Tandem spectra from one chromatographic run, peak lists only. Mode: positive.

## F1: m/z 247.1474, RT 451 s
<mz_values>124.053 148.056 165.087 107.023 184.863 125.053 65.990</mz_values>
<intensity_values>1.000 0.328 0.123 0.076 0.068 0.038 0.033</intensity_values>

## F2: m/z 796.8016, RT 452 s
<mz_values>796.800 474.311 493.325 612.406 454.960 670.459 435.279 416.266 794.546 525.347</mz_values>
<intensity_values>1.000 0.061 0.052 0.046 0.044 0.039 0.038 0.036 0.035 0.033</intensity_values>

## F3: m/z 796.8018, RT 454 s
<mz_values>796.799 438.278 435.280 415.929 699.974 794.146 380.234 409.250 473.973 525.848</mz_values>
<intensity_values>1.000 0.050 0.042 0.038 0.037 0.034 0.034 0.034 0.033 0.033</intensity_values>

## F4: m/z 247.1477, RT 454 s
<mz_values>124.053 148.056 165.084 125.057 107.021 184.863 83.019</mz_values>
<intensity_values>1.000 0.194 0.117 0.111 0.078 0.059 0.043</intensity_values>

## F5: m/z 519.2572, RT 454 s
<mz_values>519.257 104.955 184.863 517.371 186.970 444.377 517.470 446.394 172.954 176.038</mz_values>
<intensity_values>1.000 0.102 0.092 0.048 0.042 0.040 0.038 0.030 0.030 0.020</intensity_values>

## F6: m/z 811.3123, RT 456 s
<mz_values>811.311 796.798 797.049 797.307 796.553 797.553 807.802 808.053 186.970 808.315</mz_values>
<intensity_values>1.000 0.165 0.161 0.106 0.103 0.076 0.061 0.054 0.049 0.049</intensity_values>

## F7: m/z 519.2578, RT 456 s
<mz_values>519.258 104.955 184.863 186.969 123.082 517.468 444.375 176.039 446.391 196.970</mz_values>
<intensity_values>1.000 0.114 0.065 0.056 0.036 0.026 0.025 0.024 0.024 0.019</intensity_values>

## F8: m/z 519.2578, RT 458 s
<mz_values>519.258 104.955 123.083 184.864 186.970 517.363 517.469 444.380 90.936 172.952</mz_values>
<intensity_values>1.000 0.156 0.079 0.066 0.059 0.048 0.047 0.036 0.032 0.024</intensity_values>

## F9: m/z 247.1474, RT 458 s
<mz_values>124.053 148.057 165.084 107.023 125.054 166.981 184.864 80.906</mz_values>
<intensity_values>1.000 0.296 0.154 0.121 0.059 0.048 0.046 0.044</intensity_values>

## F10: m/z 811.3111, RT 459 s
<mz_values>811.313 796.800 797.052 797.304 796.549 808.058 807.806 797.552 647.366 808.300</mz_values>
<intensity_values>1.000 0.294 0.201 0.147 0.106 0.076 0.060 0.059 0.049 0.040</intensity_values>

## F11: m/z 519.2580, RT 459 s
<mz_values>519.257 104.956 186.969 184.865 444.379 123.082 172.954 446.400 517.469 176.038</mz_values>
<intensity_values>1.000 0.115 0.079 0.049 0.048 0.046 0.025 0.025 0.024 0.019</intensity_values>

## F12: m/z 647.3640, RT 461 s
<mz_values>647.363 184.865 186.971 228.963 104.955 254.964 266.876 172.950 302.847 262.849</mz_values>
<intensity_values>1.000 0.056 0.041 0.034 0.032 0.025 0.021 0.018 0.015 0.013</intensity_values>

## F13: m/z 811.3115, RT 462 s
<mz_values>811.310 797.053 796.801 647.363 797.302 796.555 648.372 797.553 808.305 797.805</mz_values>
<intensity_values>1.000 0.224 0.194 0.171 0.117 0.103 0.076 0.066 0.058 0.046</intensity_values>

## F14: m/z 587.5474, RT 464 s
<mz_values>587.547 519.259 520.260 104.954 186.971 172.954 176.039 184.859 266.879 90.937</mz_values>
<intensity_values>1.000 0.177 0.073 0.071 0.040 0.033 0.027 0.023 0.015 0.014</intensity_values>

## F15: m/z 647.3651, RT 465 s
<mz_values>647.364 608.421 609.423 104.956 186.972 184.863 162.973 172.952 266.876 196.969</mz_values>
<intensity_values>1.000 0.069 0.037 0.035 0.032 0.031 0.015 0.015 0.014 0.012</intensity_values>

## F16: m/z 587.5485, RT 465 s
<mz_values>587.548 519.257 520.265 186.969 104.955 172.952 184.863 176.038 254.965 585.525</mz_values>
<intensity_values>1.000 0.207 0.077 0.066 0.052 0.042 0.034 0.024 0.023 0.019</intensity_values>

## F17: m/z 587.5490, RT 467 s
<mz_values>587.548 519.258 520.261 104.956 176.041 90.937 186.971 172.953 184.863 166.983</mz_values>
<intensity_values>1.000 0.222 0.111 0.107 0.054 0.036 0.035 0.029 0.027 0.023</intensity_values>

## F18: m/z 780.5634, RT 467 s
<mz_values>780.563 524.319 538.334 138.022 116.109 525.315 186.969 168.040 268.981 539.339</mz_values>
<intensity_values>1.000 0.162 0.102 0.079 0.060 0.059 0.052 0.049 0.041 0.033</intensity_values>

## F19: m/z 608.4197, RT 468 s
<mz_values>608.421 186.970 104.955 172.952 228.964 184.862 268.984 175.011 148.899 203.040</mz_values>
<intensity_values>1.000 0.112 0.102 0.048 0.045 0.045 0.043 0.033 0.030 0.029</intensity_values>

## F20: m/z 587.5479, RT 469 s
<mz_values>587.548 519.257 186.970 520.262 104.955 184.864 172.956 176.987 585.527 585.438</mz_values>
<intensity_values>1.000 0.220 0.115 0.088 0.087 0.038 0.034 0.026 0.025 0.024</intensity_values>

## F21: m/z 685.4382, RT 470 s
<mz_values>685.438 519.259 186.971 104.955 520.265 647.364</mz_values>
<intensity_values>1.000 0.034 0.014 0.008 0.008 0.005</intensity_values>

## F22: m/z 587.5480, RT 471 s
<mz_values>587.547 519.257 520.258 186.970 104.956 585.455 474.305 176.040 521.271 254.963</mz_values>
<intensity_values>1.000 0.217 0.078 0.054 0.037 0.036 0.031 0.029 0.027 0.025</intensity_values>

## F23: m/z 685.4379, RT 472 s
<mz_values>685.438 519.257 186.971 520.257 647.367 184.862</mz_values>
<intensity_values>1.000 0.031 0.010 0.008 0.007 0.005</intensity_values>

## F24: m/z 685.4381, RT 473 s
<mz_values>685.438 519.258 186.970 104.956 647.368 520.259 254.963 683.437</mz_values>
<intensity_values>1.000 0.033 0.013 0.009 0.007 0.006 0.006 0.006</intensity_values>

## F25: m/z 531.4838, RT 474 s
<mz_values>531.483 104.955 228.963 458.394 186.971 184.860 123.082 196.968 459.394 392.342</mz_values>
<intensity_values>1.000 0.086 0.061 0.060 0.055 0.053 0.051 0.032 0.032 0.030</intensity_values>

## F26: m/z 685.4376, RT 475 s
<mz_values>685.437 519.256 186.969 520.262 104.954</mz_values>
<intensity_values>1.000 0.027 0.009 0.009 0.005</intensity_values>

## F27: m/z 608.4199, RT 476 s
<mz_values>608.421 186.971 104.956 132.955 228.965 606.538 172.953 90.938 166.977 605.419</mz_values>
<intensity_values>1.000 0.204 0.174 0.093 0.084 0.058 0.052 0.050 0.050 0.049</intensity_values>

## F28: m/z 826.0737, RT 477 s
<mz_values>826.077 811.561 822.571 811.311 822.821 822.318 811.812 812.063 823.070 811.059</mz_values>
<intensity_values>1.000 0.697 0.678 0.667 0.541 0.477 0.379 0.244 0.219 0.218</intensity_values>

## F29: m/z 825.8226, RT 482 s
<mz_values>825.822 822.570 822.318 811.564 811.316 822.819 811.057 811.816 822.066 823.066</mz_values>
<intensity_values>1.000 0.835 0.687 0.642 0.587 0.469 0.440 0.358 0.298 0.199</intensity_values>

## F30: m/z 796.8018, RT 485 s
<mz_values>796.802 794.580 409.260 254.967 525.348 104.954 493.323 496.324 793.931 268.983</mz_values>
<intensity_values>1.000 0.497 0.050 0.043 0.041 0.031 0.030 0.030 0.029 0.028</intensity_values>

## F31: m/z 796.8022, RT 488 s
<mz_values>796.802 794.578 409.266 186.971 612.411 794.343 474.306 513.004 254.968 552.356</mz_values>
<intensity_values>1.000 0.514 0.056 0.052 0.038 0.033 0.032 0.031 0.031 0.030</intensity_values>

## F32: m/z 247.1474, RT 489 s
<mz_values>124.053 148.057 165.084 107.024 184.865</mz_values>
<intensity_values>1.000 0.230 0.100 0.094 0.054</intensity_values>

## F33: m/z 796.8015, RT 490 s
<mz_values>796.801 794.581 524.319 409.757 473.970 467.305 409.259 612.404 186.971 268.985</mz_values>
<intensity_values>1.000 0.410 0.046 0.042 0.040 0.039 0.038 0.038 0.038 0.037</intensity_values>

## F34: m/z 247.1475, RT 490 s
<mz_values>124.053 148.057 107.023 184.865 165.085 166.983 104.954 149.058</mz_values>
<intensity_values>1.000 0.316 0.156 0.076 0.062 0.062 0.049 0.048</intensity_values>

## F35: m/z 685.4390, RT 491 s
<mz_values>685.439 519.256</mz_values>
<intensity_values>1.000 0.006</intensity_values>

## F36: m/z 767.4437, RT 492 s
<mz_values>685.438 686.442 687.443 102.090 104.955 688.462 519.260 103.094 268.983 186.972</mz_values>
<intensity_values>1.000 0.516 0.123 0.110 0.036 0.020 0.019 0.017 0.015 0.014</intensity_values>

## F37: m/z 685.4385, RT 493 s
<mz_values>685.438</mz_values>
<intensity_values>1.000</intensity_values>

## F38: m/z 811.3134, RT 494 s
<mz_values>811.313 796.800 797.052 797.300 796.551 807.811 797.556 808.051 532.355 641.936</mz_values>
<intensity_values>1.000 0.137 0.125 0.100 0.059 0.045 0.038 0.034 0.029 0.026</intensity_values>

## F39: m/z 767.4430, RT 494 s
<mz_values>685.438 686.441 687.445 102.091 688.444 104.955 703.448 101.035 519.257</mz_values>
<intensity_values>1.000 0.514 0.107 0.080 0.025 0.021 0.016 0.014 0.011</intensity_values>

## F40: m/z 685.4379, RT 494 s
<mz_values>685.438</mz_values>
<intensity_values>1.000</intensity_values>

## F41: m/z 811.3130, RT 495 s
<mz_values>811.313 796.801 797.056 797.301 796.557 797.554 685.438 554.370 808.056 473.973</mz_values>
<intensity_values>1.000 0.133 0.107 0.084 0.079 0.049 0.045 0.040 0.039 0.038</intensity_values>

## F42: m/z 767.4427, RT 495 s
<mz_values>685.438 686.442 687.445 102.090 703.444 688.449 104.956 101.033 519.260</mz_values>
<intensity_values>1.000 0.528 0.115 0.086 0.017 0.014 0.012 0.011 0.011</intensity_values>

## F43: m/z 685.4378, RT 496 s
<mz_values>685.437</mz_values>
<intensity_values>1.000</intensity_values>

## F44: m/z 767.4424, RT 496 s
<mz_values>685.437 686.440 687.442 102.091 688.443 104.955 101.032 703.445</mz_values>
<intensity_values>1.000 0.514 0.103 0.082 0.020 0.013 0.013 0.010</intensity_values>

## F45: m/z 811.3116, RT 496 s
<mz_values>811.310 796.797 797.050 797.302 797.553 796.549 808.055 612.411 409.259 685.437</mz_values>
<intensity_values>1.000 0.118 0.106 0.067 0.060 0.047 0.034 0.032 0.032 0.030</intensity_values>

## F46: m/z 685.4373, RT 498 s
<mz_values>685.437</mz_values>
<intensity_values>1.000</intensity_values>

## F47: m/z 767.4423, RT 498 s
<mz_values>685.437 686.440 687.444 102.090 688.450 703.444 104.955 726.463 101.033</mz_values>
<intensity_values>1.000 0.532 0.119 0.082 0.029 0.015 0.014 0.013 0.011</intensity_values>

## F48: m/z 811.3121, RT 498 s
<mz_values>811.312 796.801 797.048 796.554 797.304 685.439 438.276 415.931 380.240 808.613</mz_values>
<intensity_values>1.000 0.162 0.142 0.111 0.084 0.036 0.034 0.034 0.032 0.032</intensity_values>

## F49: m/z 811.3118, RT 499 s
<mz_values>811.313 796.800 797.057 797.296 796.552 685.438 797.560 473.972 808.580 493.322</mz_values>
<intensity_values>1.000 0.152 0.108 0.077 0.061 0.052 0.047 0.047 0.045 0.041</intensity_values>

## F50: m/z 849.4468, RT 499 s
<mz_values>685.437 686.441 687.445 104.954 186.970 811.310 811.564 847.833 811.054 811.813</mz_values>
<intensity_values>1.000 0.467 0.109 0.043 0.032 0.029 0.027 0.023 0.022 0.017</intensity_values>

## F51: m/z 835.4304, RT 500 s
<mz_values>685.438 686.441 687.443 796.804 173.051 811.311 811.566 175.008 797.055 688.449</mz_values>
<intensity_values>1.000 0.464 0.129 0.030 0.028 0.027 0.027 0.021 0.020 0.020</intensity_values>

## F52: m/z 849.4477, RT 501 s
<mz_values>685.437 686.441 687.442 104.956 811.310 186.970 811.563 811.809 811.057 812.060</mz_values>
<intensity_values>1.000 0.425 0.125 0.045 0.034 0.030 0.026 0.024 0.020 0.015</intensity_values>

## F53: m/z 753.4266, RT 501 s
<mz_values>685.437 686.443 687.443 88.071 688.444 703.443 89.077</mz_values>
<intensity_values>1.000 0.535 0.111 0.060 0.024 0.012 0.011</intensity_values>

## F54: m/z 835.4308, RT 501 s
<mz_values>685.437 686.440 687.444 688.450 175.007 797.049 811.313 811.813 811.561 796.801</mz_values>
<intensity_values>1.000 0.481 0.104 0.023 0.023 0.021 0.020 0.019 0.018 0.015</intensity_values>

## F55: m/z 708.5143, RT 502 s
<mz_values>495.262 551.327 607.390 663.453 552.331 608.393 496.265 664.457 439.200 665.465</mz_values>
<intensity_values>1.000 0.963 0.781 0.516 0.444 0.411 0.346 0.224 0.181 0.085</intensity_values>

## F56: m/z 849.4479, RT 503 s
<mz_values>685.438 686.441 687.442 104.955 186.970 688.447 811.811 811.062 703.452 811.564</mz_values>
<intensity_values>1.000 0.484 0.119 0.041 0.023 0.021 0.019 0.018 0.017 0.014</intensity_values>

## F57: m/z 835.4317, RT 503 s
<mz_values>685.438 686.441 687.447 811.566 811.316 703.445 688.450 175.006 796.550 797.049</mz_values>
<intensity_values>1.000 0.510 0.115 0.023 0.021 0.018 0.016 0.016 0.016 0.014</intensity_values>

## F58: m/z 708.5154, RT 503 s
<mz_values>551.327 495.263 607.390 663.454 608.397 552.331 439.197 496.267 664.459 609.400</mz_values>
<intensity_values>1.000 0.999 0.853 0.570 0.495 0.453 0.309 0.262 0.242 0.138</intensity_values>

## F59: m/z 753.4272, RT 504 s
<mz_values>685.437 686.442 687.445 88.072 688.446</mz_values>
<intensity_values>1.000 0.475 0.141 0.054 0.026</intensity_values>

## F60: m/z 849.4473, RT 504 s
<mz_values>685.438 686.441 687.441 811.564 186.970 811.821 104.955 688.451 811.309 825.827</mz_values>
<intensity_values>1.000 0.456 0.118 0.040 0.026 0.024 0.023 0.022 0.021 0.015</intensity_values>

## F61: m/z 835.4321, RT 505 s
<mz_values>685.438 686.440 687.445 811.309 796.797 811.563 173.051 833.071 104.956 812.068</mz_values>
<intensity_values>1.000 0.469 0.102 0.027 0.022 0.018 0.016 0.016 0.015 0.014</intensity_values>

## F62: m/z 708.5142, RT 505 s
<mz_values>551.326 607.391 495.261 552.330 663.454 496.267 608.394 664.458 439.196 553.336</mz_values>
<intensity_values>1.000 0.781 0.764 0.512 0.483 0.419 0.389 0.290 0.279 0.078</intensity_values>

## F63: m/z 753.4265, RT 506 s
<mz_values>685.437 686.441 687.443 88.071 688.445 703.446</mz_values>
<intensity_values>1.000 0.445 0.111 0.050 0.018 0.014</intensity_values>

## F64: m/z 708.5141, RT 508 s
<mz_values>551.327 607.391 495.262 663.453 552.334 608.395 664.461 496.266 439.200 553.335</mz_values>
<intensity_values>1.000 0.926 0.896 0.573 0.387 0.375 0.307 0.290 0.221 0.075</intensity_values>

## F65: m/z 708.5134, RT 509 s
<mz_values>495.262 551.325 607.391 663.453 552.329 608.394 496.265 664.456 439.196 609.393</mz_values>
<intensity_values>1.000 0.873 0.790 0.527 0.440 0.367 0.351 0.343 0.105 0.092</intensity_values>

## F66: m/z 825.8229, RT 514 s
<mz_values>825.826 822.573 822.319 811.312 811.561 811.814 811.059 822.823 823.070 822.069</mz_values>
<intensity_values>1.000 0.762 0.731 0.703 0.505 0.420 0.388 0.386 0.307 0.251</intensity_values>

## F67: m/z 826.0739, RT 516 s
<mz_values>826.075 822.821 811.312 822.570 811.559 822.318 811.060 812.065 811.815 823.071</mz_values>
<intensity_values>1.000 0.555 0.550 0.548 0.436 0.398 0.311 0.303 0.300 0.283</intensity_values>

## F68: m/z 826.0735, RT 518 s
<mz_values>826.073 811.313 811.562 822.565 822.318 822.822 811.061 811.811 823.078 812.064</mz_values>
<intensity_values>1.000 0.740 0.688 0.684 0.565 0.548 0.354 0.308 0.275 0.166</intensity_values>

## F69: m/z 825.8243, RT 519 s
<mz_values>825.823 822.569 822.319 822.820 811.563 811.310 811.814 811.061 823.069 822.067</mz_values>
<intensity_values>1.000 0.581 0.524 0.523 0.503 0.478 0.340 0.313 0.256 0.230</intensity_values>

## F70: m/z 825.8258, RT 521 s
<mz_values>825.823 822.572 822.319 822.825 811.316 811.563 811.814 822.067 823.066 811.066</mz_values>
<intensity_values>1.000 0.650 0.472 0.404 0.369 0.345 0.291 0.232 0.209 0.177</intensity_values>

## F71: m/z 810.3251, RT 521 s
<mz_values>796.802 796.548 797.057 808.057 797.310 807.552 473.979 493.652 554.369 641.437</mz_values>
<intensity_values>1.000 0.917 0.805 0.785 0.627 0.621 0.588 0.510 0.492 0.456</intensity_values>

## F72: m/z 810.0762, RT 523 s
<mz_values>797.053 796.541 728.500 796.810 554.367 415.926 513.006 797.560 474.310 612.422</mz_values>
<intensity_values>1.000 0.465 0.417 0.387 0.332 0.327 0.321 0.314 0.308 0.304</intensity_values>

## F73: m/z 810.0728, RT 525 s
<mz_values>796.803 797.052 473.978 409.258 512.668 797.310 435.280 728.504 796.551 699.971</mz_values>
<intensity_values>1.000 0.651 0.368 0.338 0.312 0.290 0.281 0.277 0.269 0.264</intensity_values>

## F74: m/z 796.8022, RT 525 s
<mz_values>796.802 438.288 554.869 641.444 380.236 670.461 554.360 474.314 396.910 513.002</mz_values>
<intensity_values>1.000 0.098 0.067 0.067 0.063 0.061 0.060 0.056 0.054 0.051</intensity_values>

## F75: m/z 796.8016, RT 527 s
<mz_values>796.800 641.433 493.325 583.891 583.393 670.453 641.931 496.325 525.348 525.843</mz_values>
<intensity_values>1.000 0.096 0.071 0.066 0.065 0.052 0.051 0.051 0.050 0.048</intensity_values>

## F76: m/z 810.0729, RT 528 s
<mz_values>797.049 796.549 796.796 797.300 493.321 807.804 474.310 808.059 699.474 415.931</mz_values>
<intensity_values>1.000 0.894 0.831 0.575 0.542 0.502 0.486 0.463 0.459 0.457</intensity_values>

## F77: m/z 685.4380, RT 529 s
<mz_values>685.438</mz_values>
<intensity_values>1.000</intensity_values>

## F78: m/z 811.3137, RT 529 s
<mz_values>811.312 797.051 796.803 796.550 797.305 612.409 496.325 454.963 670.957 583.389</mz_values>
<intensity_values>1.000 0.066 0.057 0.039 0.035 0.034 0.034 0.032 0.031 0.030</intensity_values>

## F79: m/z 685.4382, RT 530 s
<mz_values>685.438 519.255</mz_values>
<intensity_values>1.000 0.005</intensity_values>

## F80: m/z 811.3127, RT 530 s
<mz_values>811.313 797.051 796.802 796.551 473.978 438.283 583.890 641.432 409.259 525.345</mz_values>
<intensity_values>1.000 0.070 0.068 0.045 0.034 0.034 0.034 0.033 0.032 0.030</intensity_values>

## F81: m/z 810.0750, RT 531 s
<mz_values>796.803 797.058 612.412 796.551 670.459 474.309 496.325 525.349 473.975 808.062</mz_values>
<intensity_values>1.000 0.879 0.700 0.639 0.580 0.577 0.563 0.539 0.486 0.486</intensity_values>

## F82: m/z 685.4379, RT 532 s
<mz_values>685.437</mz_values>
<intensity_values>1.000</intensity_values>

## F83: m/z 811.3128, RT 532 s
<mz_values>811.312 796.802 797.052 797.301 796.555 493.325 583.394 512.670 415.933 525.351</mz_values>
<intensity_values>1.000 0.081 0.061 0.046 0.045 0.039 0.038 0.035 0.035 0.034</intensity_values>

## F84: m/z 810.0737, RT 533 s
<mz_values>796.801 797.049 699.482 186.097 796.550 797.306 416.264 435.279 670.958 409.259</mz_values>
<intensity_values>1.000 0.748 0.488 0.455 0.451 0.439 0.430 0.416 0.416 0.404</intensity_values>

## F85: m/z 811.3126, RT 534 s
<mz_values>811.313 796.802 796.547 797.050 409.256 797.301 438.286 554.368 532.020 699.477</mz_values>
<intensity_values>1.000 0.072 0.053 0.046 0.045 0.044 0.034 0.033 0.033 0.030</intensity_values>

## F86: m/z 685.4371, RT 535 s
<mz_values>685.437 519.257</mz_values>
<intensity_values>1.000 0.006</intensity_values>

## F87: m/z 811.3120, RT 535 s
<mz_values>811.311 796.800 797.044 796.550 473.976 583.392 496.323 532.017 612.413 525.339</mz_values>
<intensity_values>1.000 0.092 0.061 0.054 0.042 0.035 0.034 0.033 0.033 0.028</intensity_values>

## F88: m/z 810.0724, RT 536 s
<mz_values>473.972 493.325 670.455 670.955 796.801 797.054 454.960 532.356 435.279 438.783</mz_values>
<intensity_values>1.000 0.960 0.903 0.884 0.847 0.737 0.700 0.687 0.679 0.637</intensity_values>

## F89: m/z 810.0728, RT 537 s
<mz_values>415.928 796.800 797.053 473.978 380.234 797.308 699.472 435.276 807.555 670.457</mz_values>
<intensity_values>1.000 0.958 0.904 0.867 0.750 0.748 0.680 0.646 0.625 0.586</intensity_values>

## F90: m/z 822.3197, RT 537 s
<mz_values>822.320 811.309 158.126 811.562 811.062 435.278 685.446 493.661 686.445 473.973</mz_values>
<intensity_values>1.000 0.480 0.434 0.367 0.298 0.240 0.228 0.209 0.208 0.202</intensity_values>

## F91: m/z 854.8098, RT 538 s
<mz_values>811.311 811.560 811.057 811.813 812.061 812.315 687.444 812.565 851.328 685.439</mz_values>
<intensity_values>1.000 0.798 0.598 0.590 0.467 0.183 0.093 0.091 0.082 0.077</intensity_values>

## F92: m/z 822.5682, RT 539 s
<mz_values>822.571 685.439 811.567 811.313 811.056 493.326 158.123 758.018 416.262 496.332</mz_values>
<intensity_values>1.000 0.274 0.236 0.224 0.207 0.142 0.141 0.113 0.110 0.108</intensity_values>

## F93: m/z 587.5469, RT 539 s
<mz_values>587.548 519.259 585.532 520.254 104.955 268.981 318.907 585.448 175.012 584.525</mz_values>
<intensity_values>1.000 0.359 0.159 0.078 0.056 0.045 0.043 0.043 0.039 0.038</intensity_values>

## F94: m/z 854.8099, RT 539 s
<mz_values>811.813 811.563 811.311 811.060 812.062 812.315 837.080 840.340 851.597 851.341</mz_values>
<intensity_values>1.000 0.994 0.978 0.755 0.293 0.277 0.139 0.120 0.113 0.095</intensity_values>

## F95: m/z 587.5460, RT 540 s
<mz_values>587.547 519.256 585.532 104.953 520.255 166.982 186.967 209.923 176.037 172.951</mz_values>
<intensity_values>1.000 0.238 0.115 0.079 0.066 0.049 0.049 0.047 0.043 0.026</intensity_values>

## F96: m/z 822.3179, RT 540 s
<mz_values>822.316 685.438 811.060 811.313 811.562 158.125 435.279 473.969 686.435 493.322</mz_values>
<intensity_values>1.000 0.552 0.337 0.282 0.211 0.199 0.181 0.172 0.155 0.153</intensity_values>

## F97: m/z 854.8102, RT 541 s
<mz_values>811.306 811.810 811.562 811.062 812.065 812.311 836.833 797.305 851.587 837.326</mz_values>
<intensity_values>1.000 0.929 0.868 0.700 0.392 0.141 0.122 0.099 0.099 0.081</intensity_values>

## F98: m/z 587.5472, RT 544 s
<mz_values>587.548 519.257 585.528 520.258 104.955 186.971 184.858 521.274 331.911 268.982</mz_values>
<intensity_values>1.000 0.427 0.162 0.130 0.108 0.093 0.031 0.030 0.028 0.027</intensity_values>

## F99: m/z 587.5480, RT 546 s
<mz_values>587.547 519.259 585.532 520.263 186.972 104.957 184.863 176.042 172.952 521.258</mz_values>
<intensity_values>1.000 0.346 0.202 0.151 0.076 0.066 0.058 0.053 0.039 0.035</intensity_values>

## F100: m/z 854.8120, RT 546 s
<mz_values>811.309 811.562 811.814 811.061 812.057 812.313 687.440 851.583 851.345 836.825</mz_values>
<intensity_values>1.000 0.731 0.641 0.521 0.283 0.148 0.130 0.107 0.095 0.091</intensity_values>

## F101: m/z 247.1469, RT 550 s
<mz_values>124.053 148.056 165.085 125.057 107.023 83.019 184.862 80.906</mz_values>
<intensity_values>1.000 0.223 0.206 0.115 0.103 0.076 0.052 0.045</intensity_values>

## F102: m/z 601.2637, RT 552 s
<mz_values>519.257 520.259 184.863 521.265 579.930 186.969 214.941 284.799 104.955 228.962</mz_values>
<intensity_values>1.000 0.401 0.104 0.042 0.030 0.028 0.028 0.025 0.020 0.020</intensity_values>

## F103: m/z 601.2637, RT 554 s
<mz_values>519.257 520.261 184.862 186.969 104.955 521.263 284.798 107.930 386.897 214.945</mz_values>
<intensity_values>1.000 0.342 0.102 0.051 0.050 0.035 0.031 0.025 0.025 0.024</intensity_values>

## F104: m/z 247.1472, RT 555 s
<mz_values>124.053 148.057 165.085 107.024 80.907 125.057 184.864 82.904 104.956 189.085</mz_values>
<intensity_values>1.000 0.257 0.105 0.095 0.092 0.064 0.064 0.053 0.048 0.044</intensity_values>

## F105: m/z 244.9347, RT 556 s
<mz_values>124.053 148.057 80.906 107.024 184.864 82.904 104.957 125.056 165.085 65.988</mz_values>
<intensity_values>1.000 0.278 0.171 0.099 0.094 0.086 0.068 0.060 0.059 0.035</intensity_values>

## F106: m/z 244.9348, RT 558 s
<mz_values>124.053 148.056 80.906 107.024 125.056 165.086 82.905 104.955 184.865 83.018</mz_values>
<intensity_values>1.000 0.213 0.128 0.067 0.062 0.056 0.037 0.033 0.032 0.030</intensity_values>

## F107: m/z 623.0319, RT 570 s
<mz_values>540.004 623.032 477.984 558.014 393.961 455.981 475.988 331.940 413.969 415.964</mz_values>
<intensity_values>1.000 0.785 0.460 0.306 0.243 0.233 0.221 0.135 0.132 0.130</intensity_values>

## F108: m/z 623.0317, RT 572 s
<mz_values>540.002 623.031 477.984 558.015 393.962 475.989 455.983 415.965 413.972 331.940</mz_values>
<intensity_values>1.000 0.743 0.372 0.288 0.220 0.204 0.195 0.187 0.141 0.136</intensity_values>

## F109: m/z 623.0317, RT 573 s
<mz_values>540.003 623.032 477.984 558.015 475.988 393.962 455.981 413.969 331.940 351.949</mz_values>
<intensity_values>1.000 0.746 0.336 0.288 0.261 0.205 0.179 0.157 0.117 0.107</intensity_values>

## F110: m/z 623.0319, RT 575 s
<mz_values>540.003 623.031 477.984 558.014 475.989 393.961 455.981 415.965 331.942 413.968</mz_values>
<intensity_values>1.000 0.796 0.352 0.308 0.238 0.221 0.197 0.148 0.147 0.134</intensity_values>

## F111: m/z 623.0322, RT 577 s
<mz_values>540.003 623.032 477.985 558.015 475.988 393.962 455.981 413.969 415.965 331.940</mz_values>
<intensity_values>1.000 0.806 0.413 0.339 0.252 0.244 0.207 0.186 0.158 0.124</intensity_values>

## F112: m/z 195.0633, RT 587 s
<mz_values>132.926 150.939 138.035 72.893 142.923 70.914 90.908 195.063 168.953 111.948</mz_values>
<intensity_values>1.000 0.949 0.480 0.373 0.232 0.168 0.166 0.139 0.124 0.120</intensity_values>

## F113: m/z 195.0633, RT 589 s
<mz_values>132.926 150.939 138.035 72.894 142.923 70.914 110.036 195.064 114.912 90.908</mz_values>
<intensity_values>1.000 0.916 0.627 0.393 0.259 0.220 0.157 0.154 0.150 0.140</intensity_values>

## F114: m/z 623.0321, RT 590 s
<mz_values>540.003 623.032 477.984 558.014 393.962 475.989 455.982 413.969 415.965 331.941</mz_values>
<intensity_values>1.000 0.709 0.359 0.336 0.235 0.228 0.210 0.159 0.147 0.134</intensity_values>

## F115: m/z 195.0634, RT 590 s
<mz_values>132.926 150.939 138.035 72.893 142.923 110.035 195.063 70.914 114.912 168.951</mz_values>
<intensity_values>1.000 0.811 0.713 0.303 0.249 0.219 0.196 0.170 0.157 0.108</intensity_values>

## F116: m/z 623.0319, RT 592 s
<mz_values>540.004 623.032 477.983 558.014 393.961 475.990 455.982 413.969 331.942 415.966</mz_values>
<intensity_values>1.000 0.794 0.402 0.353 0.276 0.259 0.217 0.179 0.159 0.134</intensity_values>

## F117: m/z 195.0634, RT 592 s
<mz_values>132.926 138.034 150.939 72.894 110.035 195.063 142.923 70.914 123.009 155.945</mz_values>
<intensity_values>1.000 0.882 0.846 0.375 0.256 0.249 0.243 0.208 0.137 0.122</intensity_values>

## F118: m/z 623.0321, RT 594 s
<mz_values>540.003 623.031 477.984 558.014 393.961 475.988 455.981 413.969 415.965 331.942</mz_values>
<intensity_values>1.000 0.720 0.380 0.345 0.268 0.247 0.223 0.163 0.161 0.150</intensity_values>

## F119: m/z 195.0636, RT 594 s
<mz_values>132.926 138.034 150.939 72.894 142.923 195.063 110.036 123.009 70.914 90.908</mz_values>
<intensity_values>1.000 0.906 0.801 0.331 0.247 0.245 0.233 0.171 0.162 0.140</intensity_values>

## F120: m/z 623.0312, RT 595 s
<mz_values>540.004 623.031 477.984 558.014 393.962 475.988 455.982 415.964 413.969 331.942</mz_values>
<intensity_values>1.000 0.768 0.426 0.347 0.247 0.239 0.230 0.162 0.160 0.145</intensity_values>

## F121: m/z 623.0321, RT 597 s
<mz_values>540.003 623.033 477.985 558.015 393.962 475.989 455.982 413.969 415.965 331.941</mz_values>
<intensity_values>1.000 0.755 0.409 0.349 0.301 0.275 0.225 0.175 0.164 0.140</intensity_values>

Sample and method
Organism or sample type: Paenibacillus
Instrument: impact HD
Preparation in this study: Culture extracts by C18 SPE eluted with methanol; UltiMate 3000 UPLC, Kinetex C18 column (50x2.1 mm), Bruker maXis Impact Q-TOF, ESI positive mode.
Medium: Nutrient Broth
Material: bacterial culture extract
Time: 96 h
Data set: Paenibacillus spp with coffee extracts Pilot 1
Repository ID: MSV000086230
